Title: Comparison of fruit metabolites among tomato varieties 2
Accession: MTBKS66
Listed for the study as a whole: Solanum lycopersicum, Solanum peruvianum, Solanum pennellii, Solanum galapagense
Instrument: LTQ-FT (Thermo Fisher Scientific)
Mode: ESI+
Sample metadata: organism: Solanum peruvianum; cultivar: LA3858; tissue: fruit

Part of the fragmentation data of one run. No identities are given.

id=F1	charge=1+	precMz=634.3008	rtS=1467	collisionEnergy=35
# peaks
308.2490[11]
323.3020[12]
357.2863[18]
366.2670[23]
367.2637[51]
384.2049[10]
451.3215[15]
469.2209[170]
487.2939[999]
505.1734[16]
559.3492[17]
598.1803[139]
616.2286[62]

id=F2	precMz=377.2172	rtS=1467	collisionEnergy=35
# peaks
307.9667[293]
308.9604[999]
310.0089[14]

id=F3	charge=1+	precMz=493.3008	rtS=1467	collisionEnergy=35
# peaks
177.0853[135]
178.1499[139]
291.1803[162]
295.2475[318]
313.2646[152]
342.8826[284]
344.3043[161]
355.0884[144]
401.2489[150]
402.0016[355]
403.9418[250]
405.4185[168]
419.9564[224]
435.3469[157]
447.0865[244]
448.3852[384]
461.1998[246]
472.9725[382]
475.3341[999]
476.3155[325]
477.2098[149]
484.2042[387]

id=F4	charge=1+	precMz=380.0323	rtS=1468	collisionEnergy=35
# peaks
311.9595[999]

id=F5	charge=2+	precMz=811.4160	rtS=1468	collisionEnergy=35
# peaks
666.5103[175]
680.2231[444]
681.0169[153]
722.9657[126]
727.9630[42]
736.7943[999]
737.4507[327]
788.5023[227]
793.3419[38]
794.0336[72]
801.7501[25]
802.4259[21]
994.5793[32]
995.4837[42]
1065.4867[35]
1066.4829[85]
1164.5122[90]
1165.5588[159]
1166.5876[64]
1221.5459[28]
1222.5198[89]
1223.4358[31]

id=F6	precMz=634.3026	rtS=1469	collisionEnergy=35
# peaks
308.2299[13]
323.2410[12]
357.2752[20]
366.2039[31]
367.2919[59]
369.2786[11]
402.0721[12]
451.2349[25]
469.2230[184]
487.2499[999]
505.2099[16]
559.2575[12]
598.2552[145]
616.1811[49]

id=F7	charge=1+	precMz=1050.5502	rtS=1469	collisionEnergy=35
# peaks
414.3566[36]
432.3885[50]
576.5160[67]
594.3997[100]
738.5022[51]
756.4133[75]
870.5055[20]
888.4171[110]
900.4985[136]
918.4709[999]
1032.4763[341]

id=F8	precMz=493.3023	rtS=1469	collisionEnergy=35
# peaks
147.1563[211]
158.0133[222]
194.9723[240]
201.9287[227]
204.0888[209]
319.2531[372]
331.2926[738]
353.2661[222]
361.7244[395]
395.4369[494]
412.3549[899]
413.3333[411]
446.8994[291]
457.4420[354]
463.5006[408]
468.8600[248]
473.3724[217]
474.8624[999]
475.5180[547]
479.2648[409]
480.7668[735]
484.3051[423]

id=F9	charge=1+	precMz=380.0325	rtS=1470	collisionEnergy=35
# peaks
311.9293[999]

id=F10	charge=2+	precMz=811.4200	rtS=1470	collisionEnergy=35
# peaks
308.1690[26]
666.3289[136]
667.1685[30]
680.2709[428]
680.9984[167]
722.9357[136]
727.9385[61]
736.8039[999]
737.4649[344]
788.5372[262]
793.6181[114]
794.4173[29]
802.0904[46]
995.4782[36]
1065.4183[44]
1066.4351[67]
1164.4814[65]
1165.4574[181]
1166.4648[58]
1221.5859[40]
1222.5618[86]
1223.6082[30]

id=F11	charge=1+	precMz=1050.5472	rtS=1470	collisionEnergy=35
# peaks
414.4850[34]
432.3633[64]
576.4431[51]
594.5042[120]
738.4019[45]
756.4996[61]
888.5042[113]
900.6052[126]
918.4481[999]
1032.4305[312]

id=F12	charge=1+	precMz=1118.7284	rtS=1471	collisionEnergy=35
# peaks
607.9001[309]
616.4124[266]
653.6176[241]
678.4194[197]
750.2563[208]
795.3847[202]
942.3093[111]
956.4390[58]
1058.5742[475]
1082.1606[58]
1100.7393[999]
